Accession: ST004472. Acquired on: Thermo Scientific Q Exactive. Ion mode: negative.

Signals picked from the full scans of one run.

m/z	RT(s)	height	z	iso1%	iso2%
197.958	65	1.1e5	-	-	-
312.908	75	1.1e5	-	-	-
276.931	80	1.6e5	-	-	-
356.171	80	1.5e5	-	-	-
300.968	80	1.3e5	-	-	-
186.103	82	6.1e5	1	13	-
208.934	82	4.0e5	-	-	-
336.898	82	1.5e5	1	20	12
210.931	82	1.4e5	-	-	-
258.921	82	1.1e5	-	-	-
235.953	83	4.3e5	-	-	-
146.966	83	3.8e5	-	-	-
339.927	83	1.3e5	-	-	-
122.033	84	2.5e5	-	-	-
143.071	84	1.0e5	-	-	-
130.087	85	7.4e5	1	7	-
115.040	85	4.1e5	1	7	-
116.071	85	3.8e5	1	6	-
134.047	85	2.0e5	-	-	-
75.008	86	8.1e5	1	3	8
146.024	87	2.4e5	-	-	-
179.038	95	2.2e5	-	-	-
489.277	117	4.1e5	1	28	3
105.960	117	1.4e5	-	-	-
98.949	117	1.3e5	-	-	-
473.282	121	3.6e5	1	28	4
309.174	121	1.4e5	1	19	-
265.148	121	1.3e6	1	13	4
485.282	121	4.0e5	1	31	4
339.199	122	1.6e6	1	20	4
250.145	122	2.3e5	1	14	-
298.156	122	1.7e5	-	-	-
328.065	123	1.1e5	-	-	-
325.184	123	3.0e6	1	19	5
176.909	123	1.3e5	-	-	-
311.168	124	3.2e6	1	18	4
146.908	124	1.7e5	-	-	-
297.153	125	1.3e6	1	17	4
485.133	125	1.0e5	-	-	-
283.110	126	2.7e5	1	14	-
248.080	135	1.7e5	2	26	-
581.514	138	1.1e5	1	41	-
160.914	142	1.1e5	-	-	-
339.326	143	1.0e5	1	28	-
311.295	144	7.2e5	1	21	-
87.045	144	2.0e5	-	-	-
143.107	145	2.0e5	-	-	-
283.264	146	6.2e7	1	20	2
379.252	146	2.6e5	1	20	-
101.061	146	2.2e5	-	-	-
567.535	146	2.2e5	1	37	-
281.248	146	2.3e6	1	19	-
257.239	146	5.2e5	-	-	-
343.285	146	3.2e5	1	18	13
255.101	146	3.0e5	-	-	-
76.970	146	2.3e5	-	-	-
91.022	146	1.3e5	-	-	-
284.419	146	1.1e5	-	-	-
269.248	147	5.0e5	1	18	-
447.134	147	7.9e5	1	22	-
279.233	147	3.4e5	1	20	-
539.503	147	3.4e5	1	34	-
255.233	148	7.3e7	1	17	1
110.975	148	1.3e6	-	-	-
91.022	148	4.2e5	-	-	-
315.254	148	4.0e5	1	18	11
351.220	148	2.0e5	1	22	-
283.414	148	2.0e5	-	-	-
253.217	148	1.3e5	-	-	-
283.419	148	1.3e5	-	-	-
851.770	148	4.6e5	1	53	19
511.472	148	2.7e5	1	45	-
241.217	149	5.6e5	1	18	-
89.024	149	2.7e5	-	-	-
171.102	149	1.7e5	-	-	-
823.738	150	7.5e5	1	63	16
149.024	150	1.1e5	-	-	-
336.898	150	1.1e5	-	-	-
227.201	151	3.2e6	1	14	-
299.201	151	5.8e5	1	22	-
529.462	151	5.0e5	1	41	-
630.494	151	5.0e5	-	-	-
628.017	151	3.4e5	1	35	-
658.525	151	2.6e5	-	-	-
95.025	151	2.2e5	-	-	-
301.217	151	2.2e5	1	25	-
135.045	151	1.9e5	-	-	-
220.147	151	1.5e5	1	12	-
670.533	151	1.3e5	-	-	-
697.562	151	1.3e5	-	-	-
795.707	151	1.0e5	1	53	-
773.587	151	1.0e5	-	-	-
293.176	151	7.3e6	1	18	1
236.105	151	5.1e5	1	15	-
132.045	151	2.1e5	-	-	-
74.990	151	1.7e5	-	-	-
303.233	151	1.1e5	1	27	-
627.520	152	4.6e7	1	41	9
603.475	152	1.2e6	1	40	27
631.508	152	5.8e5	1	38	33
641.536	152	4.4e5	-	-	-
611.489	152	4.3e5	1	42	-
387.097	152	3.8e5	1	26	19
221.154	152	3.6e5	1	15	-
627.018	152	3.1e5	-	-	-
639.520	152	2.1e5	-	-	-
196.025	152	1.1e5	-	-	-
655.551	152	1.6e7	1	43	9
599.488	152	2.3e6	1	37	7
83.025	152	7.3e5	1	5	-
613.505	152	5.7e5	1	34	-
297.243	152	4.4e5	1	22	-
669.530	152	2.6e5	-	-	-
671.266	152	2.2e5	1	38	32
697.291	152	1.8e5	-	-	-
615.448	152	1.2e5	-	-	-
669.567	152	1.1e5	-	-	-
655.014	152	1.0e5	1	44	-
695.311	153	2.0e6	1	37	8
213.186	153	1.7e5	1	17	-
671.546	153	1.4e5	1	55	-
698.285	153	1.3e5	-	-	-
286.912	153	1.0e5	-	-	-
297.047	154	3.1e6	1	6	13
585.328	154	2.8e5	1	39	15
101.060	154	2.5e5	-	-	-
642.540	154	1.9e5	1	24	-
74.990	154	1.6e5	-	-	-
238.941	154	1.6e5	-	-	-
221.104	154	1.5e5	-	-	-
679.317	154	1.4e5	-	-	-
677.512	154	1.1e5	1	41	-
705.544	154	1.0e5	1	39	-
640.522	154	9.9e4	-	-	-
683.582	154	1.2e6	-	-	-
199.170	154	1.2e6	1	14	-
298.046	154	6.2e5	-	-	-
315.058	154	2.0e5	-	-	-
239.176	154	1.6e5	-	-	-
163.061	154	1.5e5	-	-	-
165.107	154	1.4e5	-	-	-
685.589	154	1.3e5	-	-	-
223.028	155	7.9e6	-	-	-
233.154	155	7.0e5	1	17	-
505.105	155	1.7e5	1	30	-
239.023	155	1.2e5	-	-	-
224.028	155	1.2e6	1	4	3
225.025	155	8.4e5	1	4	-
445.084	155	7.0e5	1	29	26
179.038	155	3.8e5	-	-	-
729.588	155	2.9e5	1	45	-
152.986	155	2.3e5	-	-	-
627.025	155	1.8e5	-	-	-
250.145	155	1.6e5	-	-	-
238.943	155	1.5e5	-	-	-
242.059	155	1.1e5	-	-	-
122.024	155	1.1e5	-	-	-
443.247	156	7.8e5	1	20	9
684.586	156	5.2e5	-	-	-
623.573	156	3.8e5	-	-	-
701.557	156	3.2e5	1	41	-
269.212	156	2.7e5	1	26	-
431.086	156	6.2e5	1	26	17
225.062	156	5.0e5	-	-	-
149.009	157	2.1e6	1	4	7
166.040	157	1.3e6	1	5	-
595.541	157	4.1e5	1	38	-
628.025	157	2.3e5	1	34	-
165.040	158	1.3e7	1	4	7
357.068	158	2.5e5	-	-	-
150.009	158	2.1e5	-	-	-
185.154	158	1.8e5	-	-	-
624.576	158	1.5e5	1	26	-
444.250	158	1.0e5	-	-	-
265.181	158	3.3e5	1	14	-
122.024	158	1.6e5	-	-	-
205.159	159	9.6e6	1	16	1
283.079	159	4.4e5	1	24	-
313.254	159	9.9e4	-	-	-
396.348	159	1.0e6	1	25	-
242.176	159	6.7e5	1	13	-
501.415	159	3.4e5	1	33	-
196.994	159	1.5e5	-	-	-
171.139	160	6.3e5	1	10	-
208.934	160	6.1e5	-	-	-
473.384	160	5.3e5	-	-	-
194.905	160	1.8e5	-	-	-
219.175	160	1.5e5	-	-	-
250.981	160	1.4e5	-	-	-
314.078	161	2.4e6	1	8	10
91.022	161	1.6e6	-	-	-
315.136	161	3.5e5	1	20	-
210.931	161	3.0e5	-	-	-
241.039	161	2.7e5	-	-	-
74.990	161	2.5e5	-	-	-
433.066	161	1.4e5	-	-	-
165.109	161	1.2e5	-	-	-
369.051	161	1.1e5	-	-	-
313.078	161	1.3e7	1	7	13
521.082	161	2.4e5	1	38	26
